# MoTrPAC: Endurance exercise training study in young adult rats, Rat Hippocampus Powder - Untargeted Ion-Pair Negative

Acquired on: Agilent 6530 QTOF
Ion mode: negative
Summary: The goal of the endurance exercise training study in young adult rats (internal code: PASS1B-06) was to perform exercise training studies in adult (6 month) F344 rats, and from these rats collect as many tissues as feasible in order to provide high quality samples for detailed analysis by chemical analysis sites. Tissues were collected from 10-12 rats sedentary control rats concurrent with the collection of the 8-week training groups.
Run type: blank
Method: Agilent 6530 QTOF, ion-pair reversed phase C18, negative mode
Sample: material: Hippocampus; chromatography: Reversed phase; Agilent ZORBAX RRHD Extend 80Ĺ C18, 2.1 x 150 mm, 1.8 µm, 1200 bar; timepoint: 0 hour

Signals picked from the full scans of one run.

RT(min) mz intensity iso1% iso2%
7.22 645.917 7.2e2 - -
7.24 592.941 1.7e3 - -
7.24 675.020 1.3e3 - -
7.24 501.958 1.1e3 - -
7.24 708.934 1.1e3 - -
7.24 458.967 1.0e3 - -
7.24 541.974 9.4e2 - -
7.24 496.931 8.4e2 - -
7.24 497.000 8.4e2 - -
7.24 528.901 8.1e2 - -
7.24 552.999 7.7e2 - -
7.24 752.884 7.4e2 - -
7.26 616.934 1.7e3 - -
7.26 572.989 1.3e3 - -
7.26 702.908 1.2e3 - -
7.26 507.034 9.8e2 - -
7.26 758.912 9.4e2 - -
7.26 712.967 9.2e2 - -
7.26 738.967 8.5e2 - -
7.26 378.902 8.3e2 - -
7.26 448.998 8.2e2 - -
7.26 443.945 7.9e2 - -
7.26 568.971 7.9e2 - -
7.26 444.969 7.9e2 - -
7.26 388.031 7.4e2 - -
7.27 566.972 1.3e3 - -
7.27 560.952 1.1e3 - -
7.27 532.975 1.0e3 - -
7.27 607.952 9.9e2 - -
7.27 742.914 9.2e2 - -
7.27 525.957 9.1e2 - -
7.27 237.950 9.1e2 - -
7.29 804.951 1.6e3 - -
7.29 656.945 1.2e3 - -
7.29 358.961 8.8e2 - -
7.29 431.051 7.6e2 - -
7.29 800.915 7.6e2 - -
7.31 642.943 1.3e3 - -
7.31 601.939 1.1e3 - -
7.31 648.965 1.1e3 - -
7.31 589.003 1.0e3 - -
7.31 602.970 8.8e2 - -
7.31 500.961 8.8e2 - -
7.31 602.915 8.7e2 - -
7.31 628.928 7.2e2 - -
7.31 586.932 7.1e2 - -
7.32 634.918 1.0e3 - -
7.32 754.860 7.5e2 - -
7.34 834.982 1.2e3 - -
7.34 472.003 1.0e3 - -
7.34 798.934 9.4e2 - -
7.34 846.940 9.3e2 - -
7.36 762.962 1.3e3 - -
7.36 636.880 1.3e3 - -
7.36 506.996 1.1e3 - -
7.36 764.942 1.1e3 - -
7.36 723.948 8.6e2 - -
7.36 577.940 8.5e2 - -
7.36 452.927 8.1e2 - -
7.36 548.971 8.0e2 - -
7.36 546.018 7.1e2 - -
7.37 574.955 1.3e3 - -
7.37 456.935 1.3e3 - -
7.37 756.948 1.1e3 - -
7.37 605.975 9.9e2 - -
7.37 810.966 9.3e2 - -
7.37 619.925 8.9e2 - -
7.37 580.917 7.4e2 - -
7.39 734.909 9.1e2 - -
7.39 495.223 7.0e2 - -
7.41 564.978 1.8e3 - -
7.41 551.030 1.7e3 - -
7.41 258.992 1.6e3 - -
7.41 558.964 1.5e3 - -
7.41 510.936 1.1e3 - -
7.41 626.941 9.4e2 - -
7.41 730.956 9.1e2 - -
7.41 744.910 8.9e2 - -
7.41 410.987 7.2e2 - -
7.42 630.966 1.1e3 - -
7.42 384.916 9.0e2 - -
7.42 774.915 7.4e2 - -
7.42 665.967 7.4e2 - -
7.44 638.971 1.7e3 - -
7.44 782.921 1.4e3 - -
7.44 656.954 1.3e3 - -
7.44 724.943 1.2e3 - -
7.44 751.006 1.1e3 - -
7.44 634.930 1.1e3 - -
7.44 692.930 8.6e2 - -
7.46 588.975 1.5e3 - -
7.46 982.012 1.3e3 - -
7.46 119.035 1.2e3 - -
7.46 724.937 1.1e3 - -
7.46 822.918 9.8e2 - -
7.46 660.921 9.8e2 - -
7.46 1062.018 9.7e2 - -
7.46 526.972 8.6e2 - -
7.46 619.910 7.1e2 - -
7.46 635.005 7.1e2 - -
7.47 464.989 2.1e3 - -
7.47 465.987 1.6e3 - -
7.47 438.964 1.3e3 - -
7.47 786.977 1.2e3 - -
7.47 408.983 1.2e3 - -
7.47 750.939 1.1e3 - -
7.47 631.030 1.0e3 - -
7.47 607.952 9.8e2 - -
7.47 538.937 9.5e2 - -
7.49 506.004 2.1e3 - -
7.49 675.019 1.4e3 - -
7.49 658.940 1.3e3 - -
7.49 358.965 1.3e3 - -
7.49 800.904 1.1e3 - -
7.49 412.923 8.8e2 - -
7.49 543.006 7.8e2 - -
7.51 534.925 1.5e3 - -
7.51 618.919 1.4e3 - -
7.51 483.967 1.3e3 - -
7.51 674.944 1.1e3 - -
7.51 658.929 1.1e3 - -
7.51 605.975 9.5e2 - -
7.51 720.970 9.4e2 - -
7.51 722.882 7.5e2 - -
7.52 547.992 1.5e3 - -
7.52 490.986 1.5e3 - -
7.52 828.966 1.2e3 - -
7.52 608.963 1.1e3 - -
7.52 870.953 9.2e2 - -
7.52 636.888 7.3e2 - -
7.54 746.964 1.9e3 - -
7.54 457.148 1.4e3 - -
7.54 886.955 1.1e3 - -
7.54 584.942 1.0e3 - -
7.54 572.146 9.4e2 - -
7.54 643.932 8.7e2 - -
7.54 477.141 7.4e2 - -
7.54 570.905 7.3e2 - -
7.54 702.158 7.3e2 - -
7.56 481.989 1.5e3 - -
7.56 618.178 1.4e3 - -
7.56 541.975 8.7e2 - -
7.56 619.914 7.5e2 - -
7.56 428.947 7.3e2 - -
7.57 538.997 2.0e3 - -
7.57 646.964 1.5e3 - -
7.57 718.916 1.1e3 - -
7.57 868.981 9.4e2 - -
7.57 666.181 7.8e2 - -
7.57 784.915 7.0e2 - -
7.59 464.014 1.6e3 - -
7.59 786.969 9.6e2 - -
7.59 410.990 7.8e2 - -
7.61 627.013 1.8e3 - -
7.62 717.007 1.2e3 - -
7.62 654.151 1.2e3 - -
7.62 549.963 1.2e3 - -
7.62 556.144 9.2e2 - -
7.62 712.962 8.7e2 - -
7.62 438.972 6.9e2 - -
7.64 648.967 1.2e3 - -
7.64 128.949 1.1e3 - -
7.64 647.966 1.1e3 - -
7.64 780.943 9.8e2 - -
7.64 672.120 9.4e2 - -
7.64 764.953 9.4e2 - -
7.64 392.138 9.2e2 - -
7.64 955.965 8.6e2 - -
7.66 588.006 1.8e3 - -
7.66 549.025 1.6e3 - -
7.66 496.161 1.6e3 - -
7.66 728.964 1.4e3 - -
7.66 442.965 1.3e3 - -
7.66 709.017 9.3e2 - -
7.66 334.977 9.3e2 - -
7.66 463.165 8.0e2 - -
7.67 716.927 1.1e3 - -
7.67 636.879 1.1e3 - -
7.67 581.142 1.0e3 - -
7.67 310.202 9.2e2 - -
7.67 983.994 9.0e2 - -
7.67 634.931 8.7e2 - -
7.67 502.970 8.1e2 - -
7.67 864.925 7.1e2 - -
7.69 554.148 1.9e3 - -
7.69 400.981 1.6e3 - -
7.69 494.930 1.6e3 - -
7.69 551.021 1.5e3 - -
7.69 564.975 1.5e3 - -
7.69 299.158 1.4e3 - -
7.69 629.993 1.3e3 - -
7.69 215.921 1.3e3 - -
7.69 642.942 1.1e3 - -
7.69 425.033 1.1e3 - -
7.69 806.947 1.1e3 - -
7.69 782.930 1.0e3 - -
7.69 590.116 9.7e2 - -
7.69 631.023 9.2e2 - -
7.69 1038.931 8.8e2 - -
7.69 520.973 8.6e2 - -
